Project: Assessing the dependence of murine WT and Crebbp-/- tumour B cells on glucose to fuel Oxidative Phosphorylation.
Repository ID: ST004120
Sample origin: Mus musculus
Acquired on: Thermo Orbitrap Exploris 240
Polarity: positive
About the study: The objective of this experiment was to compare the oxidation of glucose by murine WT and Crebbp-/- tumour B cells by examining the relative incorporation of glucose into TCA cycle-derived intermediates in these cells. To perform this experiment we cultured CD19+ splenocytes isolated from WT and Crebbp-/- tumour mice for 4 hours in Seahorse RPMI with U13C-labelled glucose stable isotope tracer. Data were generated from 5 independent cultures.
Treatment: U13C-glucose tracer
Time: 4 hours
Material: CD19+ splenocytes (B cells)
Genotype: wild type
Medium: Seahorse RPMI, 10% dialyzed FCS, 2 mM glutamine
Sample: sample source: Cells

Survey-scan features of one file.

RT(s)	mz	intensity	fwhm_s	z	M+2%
912	621.857	1.8e5	11	-	-
912	539.847	1.4e5	10	-	-
912	717.332	1.3e5	11	-	-
912	885.297	1.2e5	9	-	-
912	697.323	1.0e5	12	-	-
912	655.332	9.4e4	13	-	-
912	687.803	9.1e4	17	-	-
912	271.188	8.4e4	17	-	-
912	242.914	8.0e4	15	-	-
912	234.867	7.5e4	12	-	-
912	210.943	6.7e4	6	-	-
912	168.976	6.1e4	13	-	-
913	168.942	2.2e5	13	-	-
913	236.073	1.7e5	160	-	-
913	561.829	1.1e5	12	-	-
913	226.993	1.0e5	14	-	-
913	168.916	5.0e4	12	-	-
913	96.064	4.6e4	112	-	-
914	168.942	1.0e5	6	-	-
915	802.785	9.9e4	19	-	-
915	709.935	5.1e4	10	-	-
916	186.944	4.4e4	6	-	-
917	144.927	1.4e5	5	-	-
917	212.088	7.2e4	6	-	-
917	198.120	7.2e4	10	-	-
918	90.091	3.8e5	236	-	-
918	212.088	9.0e4	5	-	-
919	137.984	4.8e4	13	-	-
920	261.121	5.8e4	18	-	-
921	861.781	8.9e4	6	-	-
921	850.791	7.0e4	6	-	-
921	651.826	5.6e4	6	-	-
921	788.790	5.2e4	6	-	-
921	682.825	4.1e4	5	-	-
922	819.790	7.9e4	6	-	-
922	777.799	6.9e4	6	-	-
922	693.816	4.8e4	6	-	-
922	892.782	4.7e4	5	-	-
922	757.790	4.3e4	4	-	-
922	704.808	4.1e4	4	-	-
923	754.786	9.5e4	6	-	-
923	502.813	9.2e4	7	-	-
923	808.799	8.2e4	7	-	-
923	838.768	7.0e4	5	-	-
923	766.808	6.8e4	7	-	-
923	329.005	5.9e4	110	-	-
923	746.799	5.8e4	5	-	-
923	858.777	5.1e4	4	-	-
923	724.816	4.8e4	11	-	-
923	830.781	4.3e4	6	-	-
923	662.817	4.2e4	7	-	-
924	396.849	3.2e5	7	-	-
924	462.821	2.0e5	7	-	-
924	732.804	1.4e5	6	-	-
924	670.804	1.2e5	6	-	-
924	816.787	1.0e5	7	-	-
924	586.821	1.0e5	7	-	-
924	568.785	9.6e4	6	-	-
924	608.804	8.1e4	6	-	-
924	714.769	6.4e4	6	-	-
924	546.804	6.3e4	6	-	-
924	630.786	6.2e4	6	-	-
924	827.777	6.0e4	4	-	-
924	710.822	5.5e4	7	-	-
924	626.840	5.2e4	6	-	-
924	794.805	4.2e4	6	-	-
925	356.856	4.5e5	7	-	-
925	334.874	3.1e5	7	-	-
925	648.822	1.8e5	6	-	-
925	418.856	1.7e5	7	-	-
925	502.839	1.6e5	7	-	-
925	440.838	1.6e5	7	-	-
925	542.858	1.5e5	7	-	-
925	524.821	1.2e5	6	-	-
925	564.839	1.1e5	7	-	-
925	692.786	1.1e5	6	-	-
925	480.857	1.1e5	7	-	-
925	832.760	7.7e4	5	-	-
925	584.759	5.5e4	6	-	-
925	358.854	4.2e4	6	-	-
926	160.901	7.7e5	3	-	-
926	478.794	1.4e5	7	-	-
926	580.813	1.0e5	7	-	-
926	122.097	1.0e5	130	-	-
926	664.796	9.6e4	7	-	-
926	748.778	9.5e4	6	-	-
926	312.892	9.5e4	7	-	-
926	268.902	8.7e4	8	-	-
926	686.778	8.7e4	6	-	-
926	396.874	8.4e4	7	-	-
926	224.912	8.2e4	7	-	-
926	252.890	8.0e4	8	-	-
926	708.760	6.6e4	4	-	-
926	624.778	6.4e4	6	-	-
926	770.760	5.9e4	5	-	-
926	540.795	5.9e4	5	-	-
926	518.787	5.5e4	6	-	-
926	292.882	5.2e4	8	-	-
926	646.760	4.7e4	5	-	-
926	726.795	4.0e4	7	-	-
926	324.860	4.0e4	5	-	-
927	184.920	6.7e5	10	-	-
927	372.830	2.8e5	7	-	-
927	412.823	1.9e5	6	-	-
927	146.926	1.3e5	12	-	-
927	434.830	1.0e5	7	-	-
927	456.812	1.0e5	6	-	-
927	602.795	9.5e4	5	-	-
927	518.813	8.8e4	6	-	-
927	618.769	7.7e4	6	-	-
927	764.752	6.9e4	6	-	-
927	702.752	6.4e4	5	-	-
927	786.734	5.4e4	6	-	-
927	848.734	5.2e4	4	-	-
927	600.733	4.9e4	4	-	-
927	640.751	4.5e4	5	-	-
927	642.814	4.3e4	6	-	-
927	724.733	4.0e4	5	-	-
928	306.858	5.1e5	8	-	-
928	350.848	2.3e5	8	-	-
928	558.831	1.3e5	8	-	-
928	494.768	1.0e5	8	-	-
928	680.770	9.2e4	6	-	-
928	496.831	9.2e4	7	-	-
928	472.786	8.0e4	7	-	-
928	718.726	7.7e4	6	-	-
928	412.848	6.6e4	8	-	-
928	780.726	6.4e4	7	-	-
928	186.918	5.9e4	7	-	-
928	556.769	5.1e4	5	-	-
928	864.708	5.1e4	5	-	-
928	742.770	4.4e4	5	-	-
929	574.805	1.3e5	11	-	-
929	268.864	1.3e5	23	-	-
929	428.797	1.2e5	8	-	-
929	596.787	1.1e5	8	-	-
929	328.866	7.1e4	11	-	-
929	80.954	7.0e4	13	-	-
929	308.856	6.6e4	9	-	-
929	284.876	4.8e4	11	-	-
929	740.708	4.6e4	5	-	-
929	802.708	4.6e4	5	-	-
930	95.061	6.6e5	73	-	-
930	200.894	6.0e5	19	-	-
930	388.804	2.1e5	9	-	-
930	612.761	1.2e5	17	-	-
930	202.892	9.8e4	19	-	-
930	324.830	9.6e4	19	-	-
930	696.744	8.7e4	8	-	-
930	450.804	8.4e4	20	-	-
930	444.771	8.4e4	17	-	-
930	550.761	8.3e4	8	-	-
930	428.822	7.8e4	18	-	-
930	510.742	7.6e4	9	-	-
930	512.805	7.5e4	19	-	-
930	534.787	6.8e4	8	-	-
930	634.743	6.2e4	8	-	-
930	674.762	4.3e4	16	-	-
931	322.832	4.4e5	18	-	-
931	98.071	2.1e5	4	-	-
931	712.718	1.0e5	15	1	-
931	734.700	8.3e4	8	-	-
931	103.087	8.0e4	5	-	-
931	488.760	6.9e4	15	-	-
931	588.717	4.5e4	12	-	-
931	834.655	4.4e4	13	-	-
932	366.822	2.2e5	18	-	-
932	212.088	1.4e5	20	-	-
932	566.735	7.9e4	13	-	-
932	750.673	7.5e4	14	-	-
932	812.674	7.2e4	13	-	-
932	504.735	7.1e4	12	-	-
932	650.717	6.8e4	13	-	-
932	332.162	6.6e4	23	-	-
932	796.700	6.6e4	13	-	-
932	351.132	4.3e4	42	-	-
932	404.778	1.5e5	15	-	-
932	277.095	1.1e5	20	-	-
932	466.778	1.0e5	15	-	-
932	528.779	9.6e4	15	-	-
932	100.074	5.5e4	25	-	-
932	266.152	5.1e4	21	-	-
932	690.736	4.7e4	12	-	-
932	446.794	4.1e4	13	-	-
933	96.928	3.2e5	10	-	-
933	338.806	2.9e5	13	-	-
933	232.842	1.6e5	10	-	-
933	590.779	1.4e5	15	-	-
933	444.796	1.2e5	13	-	-
933	198.923	1.1e5	17	-	-
933	728.692	1.1e5	10	1	47
933	384.794	7.9e4	13	-	-
933	526.716	7.9e4	15	-	-
934	298.814	6.3e5	12	-	-
934	421.174	2.9e5	42	-	-
934	628.735	1.3e5	13	-	-
934	340.804	8.2e4	12	-	-
934	828.647	8.1e4	9	-	-
934	316.786	6.1e4	9	-	-
934	356.778	5.4e4	10	-	-
